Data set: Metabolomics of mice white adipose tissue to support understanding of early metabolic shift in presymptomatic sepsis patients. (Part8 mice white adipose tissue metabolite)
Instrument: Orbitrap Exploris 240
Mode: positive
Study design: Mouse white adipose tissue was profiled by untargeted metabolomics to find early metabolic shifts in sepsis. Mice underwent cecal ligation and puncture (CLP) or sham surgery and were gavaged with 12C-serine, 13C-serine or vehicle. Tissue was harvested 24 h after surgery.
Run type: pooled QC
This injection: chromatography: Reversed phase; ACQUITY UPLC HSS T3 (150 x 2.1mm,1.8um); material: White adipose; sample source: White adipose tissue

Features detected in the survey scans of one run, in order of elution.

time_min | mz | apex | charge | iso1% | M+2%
9.72 | 297.279 | 7.8e4 | - | - | -
9.73 | 177.112 | 1.8e5 | - | - | -
9.73 | 557.413 | 1.3e5 | 2 | 81 | -
9.73 | 518.324 | 9.7e4 | - | - | -
9.73 | 244.191 | 8.7e4 | - | - | -
9.73 | 701.410 | 8.5e4 | - | - | -
9.73 | 479.371 | 8.4e4 | - | - | -
9.74 | 584.358 | 5.6e5 | 1 | 39 | -
9.74 | 372.347 | 4.2e5 | 1 | 28 | -
9.74 | 540.332 | 3.7e5 | 1 | 43 | -
9.74 | 394.329 | 2.0e5 | - | - | -
9.74 | 70.073 | 1.1e5 | - | - | -
9.74 | 332.279 | 9.1e4 | - | - | -
9.74 | 518.812 | 9.0e4 | - | - | -
9.74 | 497.309 | 8.6e4 | - | - | -
9.74 | 440.268 | 7.2e4 | - | - | -
9.74 | 230.183 | 7.2e4 | - | - | -
9.75 | 449.318 | 4.1e5 | 1 | 21 | -
9.75 | 391.314 | 1.4e5 | - | - | -
9.75 | 579.361 | 7.7e4 | - | - | -
9.76 | 267.231 | 8.3e4 | - | - | -
9.77 | 557.348 | 9.9e4 | - | - | -
9.79 | 343.296 | 2.4e5 | - | - | -
9.79 | 131.070 | 1.0e5 | - | - | -
9.79 | 291.195 | 8.7e4 | - | - | -
9.79 | 249.206 | 7.7e4 | - | - | -
9.79 | 323.916 | 7.0e4 | - | - | -
9.80 | 267.194 | 1.7e5 | - | - | -
9.80 | 517.779 | 8.0e4 | - | - | -
9.80 | 158.962 | 7.3e4 | - | - | -
9.81 | 406.121 | 2.4e5 | - | - | -
9.81 | 113.096 | 7.5e4 | - | - | -
9.81 | 199.126 | 7.5e4 | - | - | -
9.82 | 209.190 | 2.0e5 | - | - | -
9.82 | 244.227 | 1.0e5 | - | - | -
9.83 | 572.433 | 9.7e4 | - | - | -
9.83 | 253.143 | 7.3e4 | - | - | -
9.84 | 115.039 | 1.5e5 | - | - | -
9.85 | 299.222 | 1.4e5 | - | - | -
9.85 | 535.400 | 1.2e5 | 2 | 56 | -
9.85 | 339.214 | 1.1e5 | - | - | -
9.85 | 623.387 | 7.4e4 | - | - | -
9.85 | 313.177 | 7.2e4 | - | - | -
9.86 | 214.217 | 2.3e5 | - | - | -
9.86 | 383.141 | 2.2e5 | - | - | -
9.86 | 287.149 | 8.6e4 | - | - | -
9.87 | 189.112 | 1.4e5 | - | - | -
9.87 | 240.232 | 1.1e5 | - | - | -
9.87 | 233.175 | 7.1e4 | - | - | -
9.87 | 394.352 | 7.0e4 | - | - | -
9.88 | 301.238 | 1.4e5 | - | - | -
9.88 | 246.862 | 9.3e4 | - | - | -
9.88 | 427.378 | 7.3e4 | - | - | -
9.89 | 494.324 | 5.1e5 | 1 | 27 | -
9.91 | 343.332 | 7.0e5 | 1 | 19 | -
9.91 | 571.931 | 1.7e5 | - | - | -
9.91 | 125.032 | 7.9e4 | - | - | -
9.91 | 233.190 | 7.5e4 | - | - | -
9.92 | 227.201 | 3.1e5 | - | - | -
9.92 | 289.237 | 1.7e5 | - | - | -
9.92 | 311.220 | 1.5e5 | - | - | -
9.92 | 513.387 | 1.2e5 | 2 | 59 | -
9.92 | 649.303 | 8.5e4 | - | - | -
9.92 | 135.117 | 8.4e4 | - | - | -
9.92 | 172.170 | 7.3e4 | - | - | -
9.92 | 361.222 | 7.1e4 | - | - | -
9.93 | 269.211 | 9.5e4 | - | - | -
9.94 | 571.429 | 2.5e5 | - | - | -
9.95 | 285.242 | 3.0e5 | - | - | -
9.95 | 412.379 | 2.0e5 | - | - | -
9.95 | 356.352 | 1.4e5 | - | - | -
9.95 | 127.112 | 1.3e5 | - | - | -
9.95 | 333.264 | 1.1e5 | - | - | -
9.95 | 255.158 | 8.4e4 | - | - | -
9.95 | 521.773 | 7.5e4 | - | - | -
9.95 | 450.306 | 7.4e4 | - | - | -
9.96 | 329.211 | 1.9e5 | - | - | -
9.96 | 243.195 | 1.7e5 | - | - | -
9.96 | 276.290 | 1.6e5 | - | - | -
9.96 | 614.448 | 1.1e5 | - | - | -
9.96 | 97.101 | 8.0e4 | - | - | -
9.96 | 244.227 | 7.5e4 | - | - | -
9.97 | 568.340 | 8.6e5 | 1 | 32 | -
9.97 | 570.421 | 1.2e5 | - | - | -
9.97 | 237.221 | 9.8e4 | - | - | -
9.97 | 98.079 | 8.0e4 | - | - | -
9.98 | 371.101 | 5.0e5 | 1 | 29 | -
9.98 | 223.064 | 2.9e5 | - | - | -
9.98 | 167.055 | 2.3e5 | - | - | -
9.98 | 526.395 | 1.4e5 | - | - | -
9.98 | 394.316 | 9.9e4 | - | - | -
9.98 | 85.101 | 8.0e4 | - | - | -
9.98 | 532.710 | 7.4e4 | - | - | -
9.98 | 337.272 | 7.3e4 | - | - | -
9.99 | 480.157 | 4.5e5 | 1 | 38 | 28
9.99 | 445.120 | 4.0e5 | 1 | 36 | -
9.99 | 297.082 | 3.8e5 | 1 | 24 | -
9.99 | 482.369 | 1.2e5 | - | - | -
9.99 | 438.342 | 1.0e5 | - | - | -
9.99 | 548.452 | 9.6e4 | - | - | -
9.99 | 331.889 | 7.6e4 | - | - | -
10.02 | 103.050 | 8.9e4 | - | - | -
10.02 | 131.070 | 8.3e4 | - | - | -
10.02 | 467.875 | 7.8e4 | - | - | -
10.02 | 491.309 | 7.3e4 | - | - | -
10.03 | 566.322 | 1.2e5 | - | - | -
10.03 | 111.080 | 8.3e4 | - | - | -
10.03 | 261.242 | 8.2e4 | - | - | -
10.03 | 185.154 | 7.1e4 | - | - | -
10.03 | 507.793 | 7.0e4 | - | - | -
10.04 | 542.322 | 2.7e5 | - | - | -
10.04 | 491.374 | 8.6e4 | - | - | -
10.04 | 455.288 | 7.8e4 | - | - | -
10.04 | 253.143 | 7.6e4 | - | - | -
10.04 | 143.070 | 7.5e4 | - | - | -
10.05 | 353.230 | 3.1e5 | - | - | -
10.05 | 294.240 | 2.5e5 | - | - | -
10.05 | 549.416 | 2.1e5 | - | - | -
10.05 | 367.251 | 1.8e5 | - | - | -
10.05 | 358.241 | 1.6e5 | - | - | -
10.05 | 400.342 | 1.3e5 | - | - | -
10.05 | 183.174 | 8.1e4 | - | - | -
10.06 | 348.274 | 1.1e5 | - | - | -
10.06 | 99.080 | 7.8e4 | - | - | -
10.07 | 398.232 | 1.0e5 | - | - | -
10.07 | 653.406 | 8.7e4 | - | - | -
10.08 | 495.224 | 8.1e4 | - | - | -
10.08 | 197.154 | 8.1e4 | - | - | -
10.09 | 309.240 | 1.3e5 | - | - | -
10.09 | 193.159 | 7.9e4 | - | - | -
10.11 | 503.799 | 7.4e4 | - | - | -
10.13 | 360.362 | 1.7e5 | - | - | -
10.13 | 549.918 | 1.5e5 | - | - | -
10.13 | 481.817 | 7.6e4 | - | - | -
10.14 | 521.325 | 9.6e4 | - | - | -
10.14 | 239.200 | 7.4e4 | - | - | -
10.15 | 87.078 | 2.7e5 | - | - | -
10.15 | 290.926 | 9.4e4 | - | - | -
10.15 | 354.270 | 8.2e4 | - | - | -
10.15 | 691.351 | 7.5e4 | - | - | -
10.16 | 250.214 | 1.3e5 | - | - | -
10.17 | 297.279 | 8.1e4 | - | - | -
10.17 | 237.221 | 7.6e4 | - | - | -
10.18 | 287.269 | 9.0e4 | - | - | -
10.18 | 700.263 | 8.9e4 | - | - | -
10.18 | 624.236 | 7.6e4 | - | - | -
10.19 | 313.274 | 4.7e5 | 1 | 20 | -
10.19 | 321.240 | 1.3e5 | - | - | -
10.19 | 88.022 | 7.9e4 | - | - | -
10.20 | 299.258 | 8.4e5 | 1 | 17 | -
10.21 | 183.138 | 7.2e4 | - | - | -
10.21 | 230.183 | 7.2e4 | - | - | -
10.21 | 136.990 | 7.1e4 | - | - | -
10.22 | 87.077 | 2.2e5 | - | - | -
10.22 | 213.160 | 7.5e4 | - | - | -
10.22 | 249.206 | 7.4e4 | - | - | -
10.24 | 387.322 | 1.3e5 | - | - | -
10.24 | 542.426 | 1.0e5 | - | - | -
10.24 | 508.340 | 9.8e4 | - | - | -
10.24 | 760.463 | 7.1e4 | - | - | -
10.25 | 543.842 | 1.1e5 | - | - | -
10.25 | 513.322 | 9.8e4 | - | - | -
10.25 | 127.075 | 8.1e4 | - | - | -
10.25 | 283.225 | 7.3e4 | - | - | -
10.26 | 261.242 | 5.9e5 | - | - | -
10.26 | 498.400 | 9.9e4 | - | - | -
10.26 | 111.080 | 8.4e4 | - | - | -
10.26 | 427.210 | 8.0e4 | - | - | -
10.26 | 197.154 | 7.6e4 | - | - | -
10.26 | 207.174 | 7.5e4 | - | - | -
10.27 | 320.316 | 2.6e5 | - | - | -
10.27 | 303.289 | 2.0e5 | - | - | -
10.27 | 454.374 | 1.0e5 | - | - | -
10.27 | 163.075 | 8.1e4 | - | - | -
10.27 | 472.780 | 7.8e4 | - | - | -
10.27 | 315.253 | 7.3e4 | - | - | -
10.28 | 363.172 | 7.1e5 | 1 | 25 | -
10.28 | 527.403 | 2.1e5 | 2 | 57 | -
10.28 | 326.269 | 1.7e5 | - | - | -
10.28 | 394.214 | 1.6e5 | - | - | -
10.28 | 568.341 | 1.6e5 | - | - | -
10.28 | 115.039 | 1.4e5 | - | - | -
10.28 | 400.273 | 9.9e4 | - | - | -
10.28 | 565.855 | 9.7e4 | - | - | -
10.29 | 385.154 | 4.0e5 | - | - | -
10.29 | 305.269 | 1.7e5 | - | - | -
10.29 | 311.295 | 1.6e5 | - | - | -
10.29 | 410.348 | 1.2e5 | - | - | -
10.29 | 258.214 | 1.0e5 | - | - | -
10.29 | 281.210 | 9.8e4 | - | - | -
10.29 | 265.253 | 9.4e4 | - | - | -
10.29 | 399.272 | 8.5e4 | - | - | -
10.29 | 556.442 | 8.1e4 | - | - | -
10.29 | 254.248 | 7.3e4 | - | - | -
10.30 | 283.263 | 3.8e5 | 1 | 22 | -
10.30 | 137.096 | 9.7e4 | - | - | -
10.30 | 187.133 | 7.7e4 | - | - | -
10.31 | 174.962 | 1.0e5 | - | - | -
10.31 | 67.054 | 8.3e4 | - | - | -
10.31 | 135.080 | 8.0e4 | - | - | -
